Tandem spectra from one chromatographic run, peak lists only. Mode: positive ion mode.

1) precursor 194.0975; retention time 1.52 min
+++ > 33 %: 105.0404 | ++ 8–33 %: 79.0209, 103.0250, 108.0160, 135.0195 | + ≤ 8 %: 77.0048, 105.0166, 107.0205, 109.0230, 136.0147

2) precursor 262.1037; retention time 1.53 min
+++ > 33 %: 120.0535, 146.0354, 188.0501 | ++ 8–33 %: 105.0405, 118.0384, 130.0388, 132.0558, 144.0555, 159.0681, 170.0376

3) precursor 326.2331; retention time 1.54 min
+++ > 33 %: 95.0300, 223.1626 | ++ 8–33 %: 110.0427, 282.2391 | + ≤ 8 %: 156.0530, 179.1331, 221.1457, 224.1657, 239.1608, 283.2434

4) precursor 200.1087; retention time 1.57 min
+++ > 33 %: 130.0236, 200.1083 | ++ 8–33 %: 84.0131, 84.9971, 95.0302, 102.0254 | + ≤ 8 %: 86.0280, 88.0812, 94.9817, 172.1105

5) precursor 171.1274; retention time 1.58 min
+++ > 33 %: 84.0123, 86.0285 | ++ 8–33 %: 87.0311, 88.0799, 97.0117, 111.0643, 115.0274, 121.0113, 156.1141 | + ≤ 8 %: 139.0265

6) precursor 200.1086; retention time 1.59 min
+++ > 33 %: 130.0237, 200.1082 | ++ 8–33 %: 84.0125, 84.9965, 95.0302, 102.0251 | + ≤ 8 %: 88.0803, 112.0114, 131.0267, 172.1100

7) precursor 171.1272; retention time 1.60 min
+++ > 33 %: 84.0126, 86.0289 | ++ 8–33 %: 95.0334 | + ≤ 8 %: 84.9267, 88.0812, 91.0224, 97.0094, 111.0631, 115.0242, 121.0123

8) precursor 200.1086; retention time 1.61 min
+++ > 33 %: 130.0237, 200.1087 | ++ 8–33 %: 84.0128, 84.9969, 95.0304 | + ≤ 8 %: 94.9826, 102.0258, 121.0144, 131.0264, 172.1108

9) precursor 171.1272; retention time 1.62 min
+++ > 33 %: 84.0129, 86.0287 | ++ 8–33 %: 87.0319 | + ≤ 8 %: 70.0324, 95.0296, 97.0096, 115.0263, 121.0086, 126.0995, 139.9769

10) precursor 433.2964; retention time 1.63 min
+++ > 33 %: 200.1087, 217.1368 | ++ 8–33 %: 88.0806, 171.1275, 218.1398 | + ≤ 8 %: 84.0121, 130.0235, 201.1118

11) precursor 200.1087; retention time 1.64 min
+++ > 33 %: 130.0239, 200.1083 | ++ 8–33 %: 84.0124, 84.9966, 95.0301, 102.0251, 172.1102 | + ≤ 8 %: 94.9823, 121.0120, 131.0268

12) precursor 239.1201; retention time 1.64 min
+++ > 33 %: 137.0819, 194.0760, 195.0854, 221.1077, 237.1421 | ++ 8–33 %: 120.0525, 152.0083, 162.0292, 167.0105, 176.0886

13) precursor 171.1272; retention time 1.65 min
+++ > 33 %: 84.0135, 86.0287 | ++ 8–33 %: 88.0809, 91.0243, 111.0653 | + ≤ 8 %: 67.0191, 71.0521, 87.9856, 95.0295, 121.0114

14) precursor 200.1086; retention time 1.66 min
+++ > 33 %: 130.0235, 200.1083 | ++ 8–33 %: 84.0128, 84.9967, 95.0307, 102.0252 | + ≤ 8 %: 94.9833, 112.0106, 131.0266, 172.1116

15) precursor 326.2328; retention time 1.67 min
+++ > 33 %: 95.0301, 223.1626 | ++ 8–33 %: 224.1661, 282.2403 | + ≤ 8 %: 96.0327, 111.0270, 179.1330, 221.1497, 229.1368, 239.1568

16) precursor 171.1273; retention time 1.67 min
+++ > 33 %: 84.0121, 86.0284 | ++ 8–33 %: 115.0276, 121.0112 | + ≤ 8 %: 87.0259, 91.0246, 93.0151, 94.0148, 95.0311, 98.0656

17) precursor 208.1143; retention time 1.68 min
+++ > 33 %: 105.0412 | ++ 8–33 %: 103.0253, 148.0877 | + ≤ 8 %: 77.0065, 79.0215, 106.0427, 119.0385, 140.0451, 189.0447, 208.1144

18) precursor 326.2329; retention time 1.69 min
+++ > 33 %: 95.0300, 223.1630 | ++ 8–33 %: 224.1662, 282.2404 | + ≤ 8 %: 96.0335, 179.1317, 221.1487, 229.1391, 239.1602, 283.2421

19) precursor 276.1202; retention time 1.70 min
+++ > 33 %: 146.0358, 188.0501 | ++ 8–33 %: 118.0373, 130.0385, 132.0542, 144.0554, 159.0684, 170.0380, 189.0533 | + ≤ 8 %: 147.0396

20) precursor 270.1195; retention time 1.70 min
+++ > 33 %: 84.9966, 108.9988, 268.0948 | ++ 8–33 %: 84.0495, 105.0416, 110.0413, 134.0721, 136.0361, 211.0390, 270.1169

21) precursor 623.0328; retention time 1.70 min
+++ > 33 %: 540.0023, 623.0315 | ++ 8–33 %: 331.9419, 393.9644, 413.9707, 415.9650, 455.9822, 475.9909, 477.9840, 558.0153

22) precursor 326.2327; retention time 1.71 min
+++ > 33 %: 95.0300, 223.1625 | ++ 8–33 %: 224.1659, 282.2398 | + ≤ 8 %: 96.0323, 120.0541, 179.1326, 221.1466, 229.1379, 239.1590

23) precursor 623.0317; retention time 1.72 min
+++ > 33 %: 540.0035, 623.0308 | ++ 8–33 %: 393.9622, 413.9705, 415.9648, 455.9800, 475.9899, 477.9872, 558.0141 | + ≤ 8 %: 541.0052

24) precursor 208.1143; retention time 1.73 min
+++ > 33 %: 105.0410 | ++ 8–33 %: 79.0194, 103.0244, 146.0463, 147.0547, 148.0874, 189.0459, 208.1135 | + ≤ 8 %: 93.0141, 107.0468

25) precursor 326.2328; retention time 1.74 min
+++ > 33 %: 95.0299, 223.1629 | ++ 8–33 %: 224.1657, 282.2397 | + ≤ 8 %: 70.0307, 96.0342, 120.0525, 130.0386, 179.1337, 221.1485

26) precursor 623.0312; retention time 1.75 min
+++ > 33 %: 540.0032, 623.0312 | ++ 8–33 %: 393.9624, 413.9714, 415.9651, 455.9824, 475.9887, 477.9856, 541.0056, 558.0151

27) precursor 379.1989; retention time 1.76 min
+++ > 33 %: 156.1148, 200.1082, 208.0401 | ++ 8–33 %: 95.0282, 130.0225, 194.0616, 201.1102, 238.0552, 295.1514, 343.1750

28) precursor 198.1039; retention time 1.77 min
+++ > 33 %: 95.0306 | ++ 8–33 %: 86.0296, 97.0093, 121.0126, 130.0257, 154.0332 | + ≤ 8 %: 83.0312, 94.0354, 96.0315, 169.1120

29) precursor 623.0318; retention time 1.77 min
+++ > 33 %: 540.0038, 623.0324 | ++ 8–33 %: 331.9444, 393.9630, 413.9694, 415.9655, 455.9810, 475.9908, 477.9842, 558.0133

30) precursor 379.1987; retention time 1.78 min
+++ > 33 %: 200.1082 | ++ 8–33 %: 88.0813, 110.0427, 130.0235, 156.1147, 194.0617, 208.0424, 238.0540, 256.0647, 295.1497

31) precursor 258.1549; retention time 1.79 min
+++ > 33 %: 84.9961, 170.0395, 239.0658, 242.0521, 258.1533 | ++ 8–33 %: 104.0768, 110.0413, 124.9730, 142.0404, 211.0695

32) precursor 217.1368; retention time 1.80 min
+++ > 33 %: 84.0124, 200.1082 | ++ 8–33 %: 88.0812, 130.0239, 146.0458, 201.1141 | + ≤ 8 %: 86.0649, 102.0242, 105.0412, 145.0493

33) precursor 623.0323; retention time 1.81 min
+++ > 33 %: 477.9856, 540.0040, 623.0308 | ++ 8–33 %: 331.9430, 393.9631, 413.9681, 455.9821, 475.9880, 541.0046, 558.0153

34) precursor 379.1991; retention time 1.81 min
+++ > 33 %: 200.1084 | ++ 8–33 %: 114.0268, 130.0222, 136.0499, 156.1137, 188.0508, 194.0605, 201.1152, 208.0409, 295.1527

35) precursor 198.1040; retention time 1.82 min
+++ > 33 %: 95.0299 | ++ 8–33 %: 68.0156, 97.0095, 110.0315, 121.0125, 136.0138, 154.0260 | + ≤ 8 %: 111.0256, 139.0247, 158.9497

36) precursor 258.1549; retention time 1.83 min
+++ > 33 %: 84.9968, 239.0648, 242.0518 | ++ 8–33 %: 138.0283, 142.0400, 170.0385, 199.0762, 211.0693, 243.0592, 258.1556

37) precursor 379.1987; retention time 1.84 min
+++ > 33 %: 200.1085 | ++ 8–33 %: 110.0414, 120.0534, 130.0228, 156.1155, 194.0608, 201.1113, 208.0423, 295.1506, 343.1744

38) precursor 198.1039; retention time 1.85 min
+++ > 33 %: 95.0295 | ++ 8–33 %: 91.0229, 93.0129, 97.0093, 121.0126, 136.0147, 154.0279 | + ≤ 8 %: 68.0149, 133.0499, 134.0572

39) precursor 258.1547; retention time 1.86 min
+++ > 33 %: 84.9965, 170.0383, 239.0641, 242.0531 | ++ 8–33 %: 138.0294, 184.0527, 198.0394, 211.0686, 243.0556, 258.1547

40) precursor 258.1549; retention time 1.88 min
+++ > 33 %: 84.9962, 239.0634, 242.0526 | ++ 8–33 %: 138.0292, 170.0387, 198.0351, 199.0754, 211.0674, 243.0533, 258.1549

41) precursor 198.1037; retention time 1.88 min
+++ > 33 %: 95.0301 | ++ 8–33 %: 68.0149, 93.0164, 97.0117, 121.0121, 133.0509, 154.1121 | + ≤ 8 %: 86.0275, 136.0141, 198.1039

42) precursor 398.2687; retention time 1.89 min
+++ > 33 %: 95.0303, 126.1014, 169.1109, 201.1404, 220.1635, 279.2416, 295.1998, 322.2485, 354.2758 | ++ 8–33 %: 203.1347

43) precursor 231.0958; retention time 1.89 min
+++ > 33 %: 143.0476, 158.0732, 168.0583 | ++ 8–33 %: 130.0388, 144.0547, 154.0411, 156.0557, 157.0647, 159.0745 | + ≤ 8 %: 146.0344

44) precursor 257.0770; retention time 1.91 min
+++ > 33 %: 257.0771 | ++ 8–33 %: 84.9963, 170.0385, 239.0654, 242.0523 | + ≤ 8 %: 138.0306, 198.0352, 211.0667, 216.0479, 243.0554

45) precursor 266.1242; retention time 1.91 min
+++ > 33 %: 84.9971, 120.0535 | ++ 8–33 %: 72.0479, 105.0048, 105.0407, 144.0771, 248.1127, 266.1218 | + ≤ 8 %: 132.0545, 153.0775

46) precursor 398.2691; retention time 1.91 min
+++ > 33 %: 95.0296, 126.1011, 169.1109, 201.1418, 220.1627, 263.1714, 279.2404, 295.1990, 354.2767 | ++ 8–33 %: 322.2484

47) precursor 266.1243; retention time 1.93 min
+++ > 33 %: 84.9970 | ++ 8–33 %: 105.0042, 120.0536, 144.0770, 207.0476 | + ≤ 8 %: 72.0468, 105.0404, 121.0566, 123.0170, 266.1215

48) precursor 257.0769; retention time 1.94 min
+++ > 33 %: 257.0770 | ++ 8–33 %: 242.0524 | + ≤ 8 %: 84.9965, 138.0288, 170.0381, 198.0357, 211.0682, 239.0649, 240.0702, 243.0540

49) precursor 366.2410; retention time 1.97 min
+++ > 33 %: 95.0307, 139.0252, 154.1109, 198.1042 | ++ 8–33 %: 110.0425, 120.0535, 155.1117, 199.1046 | + ≤ 8 %: 70.0316, 159.0697

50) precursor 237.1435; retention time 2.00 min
+++ > 33 %: 137.0821, 237.1434 | + ≤ 8 %: 84.0495, 95.0302, 138.0853, 177.0855, 191.1357, 193.0755, 194.0902, 195.0891

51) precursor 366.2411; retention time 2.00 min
+++ > 33 %: 95.0305, 154.1101, 198.1035 | ++ 8–33 %: 110.0430, 120.0545, 121.0124, 129.0767, 139.0251, 155.1135, 169.1118

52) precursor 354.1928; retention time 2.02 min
+++ > 33 %: 136.0613, 182.0714 | ++ 8–33 %: 95.0551, 109.0474, 123.0539, 137.0639, 141.0659, 166.0390 | + ≤ 8 %: 119.0324, 183.0749

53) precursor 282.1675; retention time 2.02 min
+++ > 33 %: 236.1591 | ++ 8–33 %: 110.0430, 237.1597, 282.1667 | + ≤ 8 %: 95.0303, 127.0858, 129.0757, 165.0813, 209.1474, 221.1480

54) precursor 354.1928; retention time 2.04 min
+++ > 33 %: 136.0614, 182.0714 | ++ 8–33 %: 95.0555, 109.0473, 119.0327, 120.0286, 123.0532, 137.0638, 141.0668, 166.0386

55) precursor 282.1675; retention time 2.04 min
+++ > 33 %: 236.1589 | ++ 8–33 %: 110.0433, 237.1601, 282.1681 | + ≤ 8 %: 95.0308, 127.0854, 165.0788, 209.1466, 218.1460, 221.1467

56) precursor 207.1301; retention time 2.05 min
+++ > 33 %: 105.0405, 190.1019 | ++ 8–33 %: 103.0251, 106.0434, 118.0378, 146.0367 | + ≤ 8 %: 130.0387, 143.0463, 144.0556, 191.1052

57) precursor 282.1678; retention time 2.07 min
+++ > 33 %: 236.1590 | ++ 8–33 %: 110.0434, 237.1606, 282.1671 | + ≤ 8 %: 95.0294, 127.0853, 153.1152, 165.0802, 209.1466, 221.1475

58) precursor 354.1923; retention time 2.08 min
+++ > 33 %: 136.0609, 182.0712 | ++ 8–33 %: 95.0308, 95.0560, 110.0423, 141.0668, 166.0387, 241.1388, 251.1622, 253.1755

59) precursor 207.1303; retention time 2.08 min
+++ > 33 %: 105.0407, 190.1018 | ++ 8–33 %: 118.0369, 146.0352 | + ≤ 8 %: 103.0238, 106.0444, 130.0394, 132.0541, 143.0477, 144.0557

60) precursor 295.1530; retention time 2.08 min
+++ > 33 %: 136.0503 | ++ 8–33 %: 91.0233, 119.0216, 277.1412 | + ≤ 8 %: 92.0247, 110.0409, 120.0526, 137.0525, 278.1468, 295.1523

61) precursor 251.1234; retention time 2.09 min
+++ > 33 %: 105.0408 | ++ 8–33 %: 84.0126, 234.0952 | + ≤ 8 %: 79.0216, 103.0246, 106.0444, 122.0692, 130.0234

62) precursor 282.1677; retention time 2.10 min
+++ > 33 %: 236.1586 | ++ 8–33 %: 110.0428, 237.1604, 282.1667 | + ≤ 8 %: 95.0310, 99.0503, 120.0536, 153.1152, 209.1469, 221.1472

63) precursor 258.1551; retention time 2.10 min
+++ > 33 %: 84.9969, 242.0511 | ++ 8–33 %: 95.0299, 110.0415, 124.9739, 130.0379, 197.0292, 199.0747, 239.0642, 258.1540

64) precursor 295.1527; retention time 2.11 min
+++ > 33 %: 136.0502 | ++ 8–33 %: 91.0237, 119.0214, 137.0535, 277.1396, 295.1540 | + ≤ 8 %: 110.0426, 120.0526, 207.0725, 208.1143

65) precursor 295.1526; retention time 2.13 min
+++ > 33 %: 136.0502 | ++ 8–33 %: 91.0233, 119.0215, 137.0536, 207.0720, 208.0806, 277.1402, 295.1525 | + ≤ 8 %: 110.0421, 208.1158

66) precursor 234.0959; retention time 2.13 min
+++ > 33 %: 105.0405, 187.1020 | ++ 8–33 %: 103.0243, 160.0889, 170.0746, 188.1058, 234.0958 | + ≤ 8 %: 79.0207, 106.0440, 120.0538

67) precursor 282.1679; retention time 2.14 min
+++ > 33 %: 120.0538, 153.1136, 236.1592 | ++ 8–33 %: 95.0303, 110.0425, 130.0235, 136.0399, 167.1314, 265.1411, 282.1664

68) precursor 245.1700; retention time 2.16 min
+++ > 33 %: 86.0647, 105.0407 | ++ 8–33 %: 79.0219, 84.0129, 84.9979, 103.0243, 201.1026, 216.0345, 231.0586, 243.1142

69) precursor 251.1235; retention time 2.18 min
+++ > 33 %: 105.0409 | ++ 8–33 %: 84.0125, 106.0445, 234.0956 | + ≤ 8 %: 103.0252, 122.0694, 130.0241, 216.0356, 231.0597, 235.0986

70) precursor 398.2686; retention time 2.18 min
+++ > 33 %: 95.0300, 126.1014, 169.1115, 201.1405, 220.1627, 263.1714, 279.2401, 295.2007, 322.2482, 354.2755

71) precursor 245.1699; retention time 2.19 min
+++ > 33 %: 86.0655, 105.0410 | ++ 8–33 %: 70.0314, 84.0123, 84.9964, 103.0249, 120.0543, 201.1047, 216.0370, 231.0586

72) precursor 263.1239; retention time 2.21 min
+++ > 33 %: 84.9967, 120.0534 | ++ 8–33 %: 105.0044, 116.0430, 144.0776, 207.0456 | + ≤ 8 %: 98.0296, 103.0247, 123.0172, 130.0389

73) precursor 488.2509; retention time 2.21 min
+++ > 33 %: 129.0761 | ++ 8–33 %: 104.0240, 260.1275, 488.2506 | + ≤ 8 %: 84.0487, 86.0654, 110.0420, 116.0437, 130.0792, 244.1493

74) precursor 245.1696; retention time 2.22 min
+++ > 33 %: 86.0648 | ++ 8–33 %: 84.0132, 84.0492, 84.9967, 105.0416, 120.0537, 129.0762, 132.0755, 201.0997, 231.0601

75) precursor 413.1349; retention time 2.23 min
+++ > 33 %: 136.0362, 162.0185 | ++ 8–33 %: 281.0855 | + ≤ 8 %: 86.0645, 110.0418, 120.0388, 129.0763, 137.0389, 163.0212, 282.0886

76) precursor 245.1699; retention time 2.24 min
+++ > 33 %: 86.0650 | ++ 8–33 %: 84.0124, 84.0492, 84.9973, 103.0234, 105.0398, 120.0535, 129.0771, 132.0757, 154.0258

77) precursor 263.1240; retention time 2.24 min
+++ > 33 %: 84.9969, 120.0537 | ++ 8–33 %: 103.0249, 105.0046, 116.0428, 144.0772, 207.0455 | + ≤ 8 %: 70.0307, 121.0562, 123.0166

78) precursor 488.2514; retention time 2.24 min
+++ > 33 %: 129.0759 | ++ 8–33 %: 84.0487, 104.0238, 130.0789, 260.1275 | + ≤ 8 %: 86.0649, 116.0425, 157.0743, 244.1501, 488.2482

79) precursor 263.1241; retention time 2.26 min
+++ > 33 %: 120.0534 | ++ 8–33 %: 84.9966, 103.0249, 116.0427 | + ≤ 8 %: 70.0314, 93.0389, 105.0046, 121.0569, 130.0398, 158.0409

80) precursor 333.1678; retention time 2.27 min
+++ > 33 %: 86.0656, 110.0426, 129.0759, 146.0365, 188.0506 | ++ 8–33 %: 84.0495, 120.0531, 144.0561, 170.0379, 240.1174

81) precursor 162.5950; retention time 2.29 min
+++ > 33 %: 97.0096, 121.0129, 139.0243 | ++ 8–33 %: 93.0148, 95.0308, 99.0503 | + ≤ 8 %: 105.0413, 120.0517, 122.0158, 138.0792

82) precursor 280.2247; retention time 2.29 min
+++ > 33 %: 120.0539, 221.1471 | ++ 8–33 %: 95.0297, 213.1046, 222.1526, 234.1070, 280.2245 | + ≤ 8 %: 84.9970, 151.0629, 166.0401

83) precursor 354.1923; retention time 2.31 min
+++ > 33 %: 136.0614, 166.0385, 182.0710 | ++ 8–33 %: 95.0552, 120.0279, 123.0538, 129.0762, 141.0668, 225.1421, 322.1631

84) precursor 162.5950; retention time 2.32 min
+++ > 33 %: 97.0090, 121.0115, 139.0247 | ++ 8–33 %: 93.0149 | + ≤ 8 %: 91.0233, 94.0212, 99.0520, 103.0105, 120.0291, 120.0537

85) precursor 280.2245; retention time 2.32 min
+++ > 33 %: 120.0537, 221.1468 | ++ 8–33 %: 84.9965, 91.0235, 95.0298, 110.0423, 166.0384, 222.1513, 234.1062, 280.2236

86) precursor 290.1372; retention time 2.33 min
+++ > 33 %: 146.0357, 170.0748, 188.0501 | ++ 8–33 %: 105.0409, 110.0418, 120.0531, 180.0602, 208.1146, 216.0843, 270.1073

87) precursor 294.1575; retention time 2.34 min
+++ > 33 %: 162.1051, 190.1023, 208.1145, 294.1561 | ++ 8–33 %: 87.0132, 110.0426, 120.0540, 136.0360, 162.0184, 191.1044

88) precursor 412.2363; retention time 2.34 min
+++ > 33 %: 309.1692, 368.2444 | ++ 8–33 %: 86.0645, 95.0303, 110.0432, 113.0424, 129.0759, 156.0533, 310.1716, 368.2108

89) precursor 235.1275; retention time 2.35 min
+++ > 33 %: 105.0410, 123.0647, 235.1279 | ++ 8–33 %: 86.0288, 149.0831 | + ≤ 8 %: 79.0212, 103.0257, 106.0442, 187.1018, 217.1142

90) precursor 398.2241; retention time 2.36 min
+++ > 33 %: 70.0309, 86.0651, 110.0433, 116.0429, 129.0754, 145.0731, 169.1112, 173.0704, 197.1087, 216.0625

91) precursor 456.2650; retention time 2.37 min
+++ > 33 %: 353.1974, 412.2733 | ++ 8–33 %: 95.0301, 129.0758, 354.2010, 413.2768 | + ≤ 8 %: 86.0649, 110.0427, 191.0867, 237.1428

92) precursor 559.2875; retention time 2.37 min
+++ > 33 %: 86.0649, 129.0756, 183.1287, 211.1256, 215.1223, 229.1017, 344.1714, 483.7526 | ++ 8–33 %: 243.1187, 312.1424

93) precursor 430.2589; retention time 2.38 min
+++ > 33 %: 86.0650, 110.0428, 129.0758, 157.1101, 185.1084, 242.1341 | ++ 8–33 %: 70.0314, 116.0430, 157.0732, 243.1168

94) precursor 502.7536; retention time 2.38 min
+++ > 33 %: 129.0762, 183.1280, 286.1627 | ++ 8–33 %: 70.0312, 84.0488, 86.0655, 116.0428, 146.0383, 187.0870, 211.1255

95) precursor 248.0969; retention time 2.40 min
+++ > 33 %: 84.9967, 86.0646, 97.9935, 105.0408, 109.9953, 116.0067, 130.0391, 166.0635, 184.0763 | ++ 8–33 %: 124.0134

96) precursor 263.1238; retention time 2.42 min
+++ > 33 %: 120.0536 | ++ 8–33 %: 70.0312, 103.0245, 105.0411, 116.0428 | + ≤ 8 %: 93.0391, 110.0430, 121.0567, 180.1164, 200.0630

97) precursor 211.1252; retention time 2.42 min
+++ > 33 %: 95.0301, 165.1162, 211.1255 | ++ 8–33 %: 103.0248, 120.0533, 141.0412, 166.1197 | + ≤ 8 %: 96.0147, 114.0269, 124.0132

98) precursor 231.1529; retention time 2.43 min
+++ > 33 %: 98.0302, 144.0412, 183.0703, 214.1257 | ++ 8–33 %: 105.0420, 138.0129, 166.0091, 184.0229, 184.0750, 229.0793

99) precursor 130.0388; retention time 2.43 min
+++ > 33 %: 103.0245, 130.0391 | ++ 8–33 %: 77.0057, 95.0192, 105.0159 | + ≤ 8 %: 78.0078, 102.0180, 104.0265, 106.0204, 128.0238

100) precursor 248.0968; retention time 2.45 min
+++ > 33 %: 86.0651, 97.9928, 105.0409, 109.9956, 116.0061, 130.0390, 166.0640, 184.0763 | ++ 8–33 %: 124.0127, 202.0864

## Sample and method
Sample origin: Chlorophyllum rachodes
MS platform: impact HD
Study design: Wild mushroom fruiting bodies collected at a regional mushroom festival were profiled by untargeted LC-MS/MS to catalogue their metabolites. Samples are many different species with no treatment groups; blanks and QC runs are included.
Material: mushroom fruiting body tissue
Extract: methanol
Setting: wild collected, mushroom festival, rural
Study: Mount Pisgah Mushrooms 2019 Samples
